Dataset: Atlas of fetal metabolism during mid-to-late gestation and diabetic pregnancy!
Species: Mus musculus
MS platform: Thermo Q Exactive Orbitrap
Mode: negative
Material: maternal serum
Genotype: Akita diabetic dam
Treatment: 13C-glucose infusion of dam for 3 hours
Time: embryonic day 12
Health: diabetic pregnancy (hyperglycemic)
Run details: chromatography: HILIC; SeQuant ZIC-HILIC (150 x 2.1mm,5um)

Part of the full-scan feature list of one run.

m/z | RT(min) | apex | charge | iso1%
314.8851 | 11.65 | 3.0e4 | - | -
312.0098 | 11.65 | 2.9e4 | - | -
244.9045 | 11.65 | 2.8e4 | - | -
240.8885 | 11.65 | 2.5e4 | - | -
272.0176 | 11.65 | 2.2e4 | - | -
307.9938 | 11.65 | 2.0e4 | - | -
408.8887 | 11.65 | 1.8e4 | - | -
258.9023 | 11.65 | 1.7e4 | - | -
274.9052 | 11.65 | 1.6e4 | - | -
134.9237 | 11.65 | 1.6e4 | - | -
156.9534 | 11.65 | 1.5e4 | - | -
400.8592 | 11.65 | 1.5e4 | - | -
122.9659 | 11.71 | 2.3e5 | - | -
118.9499 | 11.71 | 1.2e5 | - | -
182.9547 | 11.71 | 9.3e4 | - | -
204.9117 | 11.71 | 8.0e4 | - | -
250.9465 | 11.71 | 5.7e4 | - | -
286.0119 | 11.71 | 4.2e4 | - | -
264.9071 | 11.71 | 3.4e4 | - | -
194.9387 | 11.71 | 3.2e4 | - | -
254.9180 | 11.71 | 3.1e4 | - | -
290.0280 | 11.71 | 2.9e4 | - | -
174.9162 | 11.71 | 2.8e4 | - | -
214.9381 | 11.71 | 2.8e4 | - | -
294.9030 | 11.71 | 2.6e4 | - | -
162.9588 | 11.71 | 1.9e4 | - | -
300.9014 | 11.71 | 1.8e4 | - | -
360.8674 | 11.71 | 1.7e4 | - | -
310.8764 | 11.71 | 1.4e4 | - | -
140.9765 | 11.76 | 8.9e4 | - | -
298.9122 | 11.76 | 7.6e4 | 1 | 18
138.9398 | 11.76 | 5.7e4 | - | -
328.9235 | 11.76 | 5.0e4 | - | -
320.8940 | 11.76 | 3.4e4 | - | -
182.9958 | 11.76 | 3.0e4 | - | -
358.8775 | 11.76 | 1.9e4 | - | -
297.9159 | 11.76 | 1.9e4 | - | -
167.9425 | 11.76 | 1.6e4 | - | -
360.8860 | 11.76 | 1.6e4 | - | -
398.8709 | 11.76 | 1.5e4 | - | -
378.8780 | 11.76 | 1.5e4 | - | -
231.9908 | 11.83 | 1.9e5 | - | -
184.9662 | 11.83 | 1.0e5 | - | -
206.0453 | 11.83 | 9.0e4 | - | -
323.1444 | 11.83 | 3.8e4 | - | -
260.9278 | 11.83 | 1.9e4 | - | -
280.9016 | 11.83 | 1.9e4 | - | -
394.0761 | 11.83 | 1.7e4 | - | -
178.9017 | 11.83 | 1.5e4 | - | -
184.9882 | 11.88 | 3.5e4 | - | -
138.9088 | 11.88 | 1.5e4 | - | -
153.0652 | 11.94 | 9.6e4 | - | -
287.0377 | 11.94 | 8.4e4 | - | -
182.8987 | 11.94 | 8.3e4 | - | -
80.9636 | 11.94 | 4.6e4 | - | -
327.0301 | 11.94 | 2.9e4 | - | -
135.0547 | 11.94 | 2.8e4 | - | -
303.0114 | 11.94 | 1.8e4 | - | -
246.9905 | 12.00 | 1.6e5 | - | -
145.0768 | 12.00 | 8.3e4 | - | -
381.0872 | 12.00 | 1.8e4 | - | -
251.0612 | 12.05 | 1.5e5 | 1 | 8
182.9350 | 12.05 | 1.2e5 | - | -
223.0866 | 12.05 | 5.3e4 | - | -
455.1250 | 12.05 | 3.3e4 | - | -
305.0613 | 12.05 | 2.9e4 | - | -
166.0498 | 12.05 | 2.8e4 | - | -
359.1055 | 12.05 | 2.1e4 | - | -
196.8930 | 12.05 | 2.0e4 | - | -
587.2348 | 12.05 | 1.9e4 | - | -
595.0925 | 12.05 | 1.9e4 | - | -
374.1324 | 12.05 | 1.8e4 | - | -
475.1332 | 12.05 | 1.6e4 | - | -
185.1533 | 12.05 | 1.6e4 | - | -
336.8859 | 12.05 | 1.4e4 | - | -
229.0791 | 12.11 | 3.9e5 | 1 | 8
291.2025 | 12.11 | 2.9e5 | 1 | 13
353.1765 | 12.11 | 2.7e5 | 1 | 15
433.1425 | 12.11 | 2.7e5 | 1 | 12
194.9043 | 12.11 | 2.6e5 | - | -
145.0918 | 12.11 | 2.6e5 | - | -
145.0777 | 12.11 | 2.5e5 | - | -
145.1425 | 12.11 | 2.4e5 | - | -
243.0738 | 12.11 | 2.3e5 | - | -
145.0906 | 12.11 | 2.3e5 | - | -
145.1138 | 12.11 | 1.9e5 | - | -
481.2707 | 12.11 | 1.8e5 | 1 | 19
145.0487 | 12.11 | 1.5e5 | - | -
397.1660 | 12.11 | 1.2e5 | 1 | 11
329.1580 | 12.11 | 1.2e5 | - | -
345.0581 | 12.11 | 1.1e5 | - | -
419.1481 | 12.11 | 1.1e5 | 1 | 14
356.1844 | 12.11 | 1.1e5 | - | -
216.9269 | 12.11 | 1.1e5 | - | -
308.0561 | 12.11 | 9.8e4 | - | -
351.1813 | 12.11 | 9.0e4 | - | -
281.0297 | 12.11 | 8.5e4 | - | -
145.1191 | 12.11 | 8.3e4 | - | -
385.0143 | 12.11 | 7.7e4 | - | -
145.0888 | 12.11 | 7.5e4 | - | -
154.0604 | 12.11 | 7.3e4 | - | -
117.9270 | 12.11 | 7.0e4 | - | -
601.2291 | 12.11 | 5.9e4 | - | -
245.0532 | 12.11 | 5.8e4 | - | -
167.0560 | 12.11 | 5.7e4 | - | -
449.1166 | 12.11 | 5.5e4 | - | -
413.1388 | 12.11 | 5.3e4 | - | -
145.0840 | 12.11 | 5.2e4 | - | -
521.2627 | 12.11 | 5.2e4 | - | -
447.0059 | 12.11 | 4.8e4 | - | -
199.0682 | 12.11 | 4.7e4 | - | -
497.2444 | 12.11 | 4.7e4 | - | -
476.1427 | 12.11 | 4.3e4 | - | -
118.0493 | 12.11 | 4.2e4 | - | -
293.1747 | 12.11 | 4.0e4 | - | -
356.8965 | 12.11 | 3.9e4 | - | -
245.0222 | 12.11 | 3.7e4 | - | -
252.9231 | 12.11 | 3.1e4 | - | -
524.9826 | 12.11 | 3.0e4 | - | -
285.0918 | 12.11 | 3.0e4 | - | -
285.0148 | 12.11 | 2.7e4 | - | -
181.0574 | 12.11 | 2.6e4 | - | -
545.2468 | 12.11 | 2.5e4 | - | -
574.0679 | 12.11 | 2.5e4 | - | -
120.0108 | 12.11 | 2.5e4 | - | -
203.0555 | 12.11 | 2.3e4 | - | -
615.0923 | 12.11 | 2.2e4 | - | -
513.1443 | 12.11 | 2.1e4 | - | -
329.0366 | 12.11 | 2.0e4 | - | -
504.9837 | 12.11 | 1.9e4 | - | -
216.9176 | 12.11 | 1.9e4 | - | -
192.9099 | 12.11 | 1.9e4 | - | -
397.0389 | 12.11 | 1.8e4 | - | -
314.9038 | 12.11 | 1.7e4 | - | -
118.9252 | 12.11 | 1.7e4 | - | -
400.9877 | 12.11 | 1.7e4 | - | -
581.2241 | 12.11 | 1.5e4 | - | -
644.2293 | 12.11 | 1.5e4 | - | -
127.0748 | 12.11 | 1.5e4 | - | -
100.9319 | 12.11 | 1.4e4 | - | -
319.0618 | 12.16 | 4.6e5 | - | -
237.1231 | 12.16 | 3.8e5 | 1 | 13
169.0966 | 12.16 | 3.1e5 | 1 | 8
145.1168 | 12.16 | 2.0e5 | - | -
146.0937 | 12.16 | 1.8e5 | - | -
145.0502 | 12.16 | 1.8e5 | - | -
241.0848 | 12.16 | 1.6e5 | - | -
145.1025 | 12.16 | 1.6e5 | - | -
269.0719 | 12.16 | 9.4e4 | - | -
334.1402 | 12.16 | 9.3e4 | 1 | 11
423.0352 | 12.16 | 7.5e4 | - | -
306.0752 | 12.16 | 6.6e4 | - | -
145.1218 | 12.16 | 6.4e4 | - | -
145.1038 | 12.16 | 6.2e4 | - | -
479.2755 | 12.16 | 6.2e4 | - | -
343.0326 | 12.16 | 5.4e4 | - | -
278.9193 | 12.16 | 5.3e4 | - | -
591.1218 | 12.16 | 5.1e4 | - | -
165.0627 | 12.16 | 4.7e4 | - | -
201.0632 | 12.16 | 4.5e4 | - | -
115.9190 | 12.16 | 4.1e4 | - | -
195.9042 | 12.16 | 4.0e4 | - | -
185.0251 | 12.16 | 4.0e4 | - | -
327.0479 | 12.16 | 3.9e4 | - | -
145.1105 | 12.16 | 3.7e4 | - | -
369.1505 | 12.16 | 3.5e4 | - | -
145.1055 | 12.16 | 3.3e4 | - | -
191.0268 | 12.16 | 3.1e4 | - | -
445.0168 | 12.16 | 3.0e4 | - | -
425.0238 | 12.16 | 3.0e4 | - | -
325.1602 | 12.16 | 2.9e4 | - | -
553.1010 | 12.16 | 2.9e4 | - | -
114.9324 | 12.16 | 2.9e4 | - | -
321.0580 | 12.16 | 2.9e4 | - | -
143.0809 | 12.16 | 2.8e4 | - | -
435.1217 | 12.16 | 2.8e4 | - | -
93.0330 | 12.16 | 2.6e4 | - | -
457.0179 | 12.16 | 2.5e4 | - | -
377.1603 | 12.16 | 2.4e4 | - | -
188.0915 | 12.16 | 2.3e4 | - | -
344.0618 | 12.16 | 2.3e4 | - | -
367.0401 | 12.16 | 2.3e4 | - | -
270.0067 | 12.16 | 2.2e4 | - | -
265.0454 | 12.16 | 2.2e4 | - | -
95.0033 | 12.16 | 2.2e4 | - | -
429.1579 | 12.16 | 1.9e4 | - | -
141.0654 | 12.16 | 1.9e4 | - | -
351.0179 | 12.16 | 1.9e4 | - | -
617.2027 | 12.16 | 1.8e4 | - | -
195.0497 | 12.16 | 1.7e4 | - | -
546.2517 | 12.16 | 1.7e4 | - | -
105.0362 | 12.16 | 1.6e4 | - | -
217.0146 | 12.16 | 1.4e4 | - | -
341.0436 | 12.16 | 1.4e4 | - | -
427.0062 | 12.21 | 4.9e4 | - | -
267.0354 | 12.21 | 4.5e4 | - | -
138.9859 | 12.21 | 4.4e4 | - | -
349.0296 | 12.21 | 3.2e4 | - | -
190.9499 | 12.21 | 2.6e4 | - | -
191.0903 | 12.21 | 2.5e4 | - | -
